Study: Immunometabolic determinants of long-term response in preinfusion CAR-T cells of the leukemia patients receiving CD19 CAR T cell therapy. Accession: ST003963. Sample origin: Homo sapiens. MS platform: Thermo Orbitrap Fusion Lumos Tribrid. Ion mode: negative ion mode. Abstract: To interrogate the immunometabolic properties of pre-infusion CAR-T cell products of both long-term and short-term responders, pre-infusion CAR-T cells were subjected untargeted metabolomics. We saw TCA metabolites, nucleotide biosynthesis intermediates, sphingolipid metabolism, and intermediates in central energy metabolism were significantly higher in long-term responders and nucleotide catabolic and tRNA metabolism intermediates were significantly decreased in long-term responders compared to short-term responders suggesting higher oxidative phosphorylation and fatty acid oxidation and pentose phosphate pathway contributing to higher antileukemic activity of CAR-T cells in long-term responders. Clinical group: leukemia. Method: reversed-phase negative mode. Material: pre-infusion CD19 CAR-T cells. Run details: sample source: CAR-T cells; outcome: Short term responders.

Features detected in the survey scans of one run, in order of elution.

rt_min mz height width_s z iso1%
6.59 271.021 6.0e4 69 - -
6.59 207.066 5.7e4 3 - -
6.60 202.050 1.1e5 11 - -
6.60 117.020 1.0e5 141 - -
6.61 394.891 5.5e4 22 - -
6.63 202.058 2.5e5 7 - -
6.63 186.999 2.0e5 27 - -
6.63 243.007 1.0e5 19 - -
6.63 221.004 8.2e4 55 - -
6.63 202.106 6.7e4 11 - -
6.64 218.988 1.5e5 21 - -
6.65 276.992 2.6e5 23 - -
6.65 289.012 1.7e5 35 - -
6.65 164.997 1.1e5 27 - -
6.65 207.005 7.8e4 23 - -
6.65 198.984 6.3e4 34 - -
6.66 129.976 6.7e4 20 - -
6.67 205.009 1.6e5 22 - -
6.67 201.000 7.3e4 22 - -
6.70 201.682 8.0e4 4 - -
6.71 173.119 9.7e4 4 - -
6.71 248.961 6.4e4 21 - -
6.73 237.111 6.5e4 2 - -
6.74 231.006 1.7e5 13 - -
6.74 296.124 8.2e4 3 - -
6.74 233.155 6.1e4 341 - -
6.75 152.036 3.1e5 5 1 7
6.75 211.098 8.9e4 6 - -
6.76 202.096 3.2e5 2 - -
6.76 202.475 1.3e5 11 - -
6.76 201.686 9.3e4 13 - -
6.76 167.108 7.2e4 5 - -
6.77 202.099 1.9e5 5 - -
6.79 159.103 1.1e5 3 - -
6.79 236.097 6.1e4 4 - -
6.80 146.966 3.6e5 4 - -
6.80 176.998 2.9e5 9 - -
6.80 152.997 2.7e5 9 - -
6.80 208.984 2.7e5 10 - -
6.80 170.988 2.6e5 55 - -
6.80 230.989 2.3e5 17 - -
6.80 305.023 2.2e5 20 - -
6.80 220.985 1.8e5 10 - -
6.80 274.996 1.8e5 23 - -
6.80 116.996 1.5e5 23 - -
6.80 209.004 1.4e5 13 - -
6.80 154.993 1.3e5 51 - -
6.80 190.994 1.2e5 35 - -
6.80 381.020 1.2e5 35 - -
6.80 334.997 1.1e5 23 - -
6.80 183.005 1.0e5 7 - -
6.80 413.026 1.0e5 22 - -
6.80 132.991 9.0e4 5 - -
6.80 216.993 8.9e4 7 - -
6.80 142.993 8.9e4 27 - -
6.80 315.028 8.8e4 24 - -
6.80 261.017 8.8e4 10 - -
6.80 287.033 8.6e4 23 - -
6.80 128.997 8.4e4 10 - -
6.80 303.028 8.1e4 24 - -
6.80 169.009 7.5e4 28 - -
6.80 395.035 7.3e4 23 - -
6.80 234.984 7.2e4 12 - -
6.80 166.993 7.0e4 23 - -
6.80 210.983 6.9e4 18 - -
6.80 257.819 6.1e4 2 - -
6.80 191.014 6.0e4 58 - -
6.80 377.008 5.6e4 26 - -
6.80 347.034 5.5e4 13 - -
6.80 393.020 5.3e4 22 - -
6.80 427.041 5.3e4 16 - -
6.80 195.007 5.1e4 12 - -
6.80 171.008 5.0e4 6 - -
6.83 294.066 6.7e4 3 - -
6.84 273.171 5.1e4 2 - -
6.85 202.102 1.3e5 5 - -
6.85 213.015 1.3e5 5 - -
6.85 357.062 6.9e4 2 - -
6.85 201.999 5.4e4 3 - -
6.91 202.061 3.5e5 3 - -
6.91 202.099 3.2e5 3 - -
6.91 202.096 2.0e5 3 - -
6.91 202.052 1.2e5 2 - -
6.91 201.683 1.1e5 2 - -
6.91 201.352 6.4e4 3 - -
6.91 202.809 6.4e4 3 - -
6.93 112.986 3.5e5 4 - -
6.93 152.036 2.7e5 4 1 8
6.97 202.045 9.1e4 4 - -
7.03 279.008 3.8e5 6 1 6
7.03 116.929 1.8e5 11 - -
7.03 145.009 5.1e4 6 - -
7.05 202.096 3.7e5 2 - -
7.05 202.099 2.5e5 2 - -
7.05 202.058 1.8e5 8 - -
7.05 202.055 1.8e5 4 - -
7.05 202.474 1.4e5 3 - -
7.05 202.103 1.2e5 3 - -
7.05 201.999 1.1e5 3 - -
7.05 201.682 1.0e5 3 - -
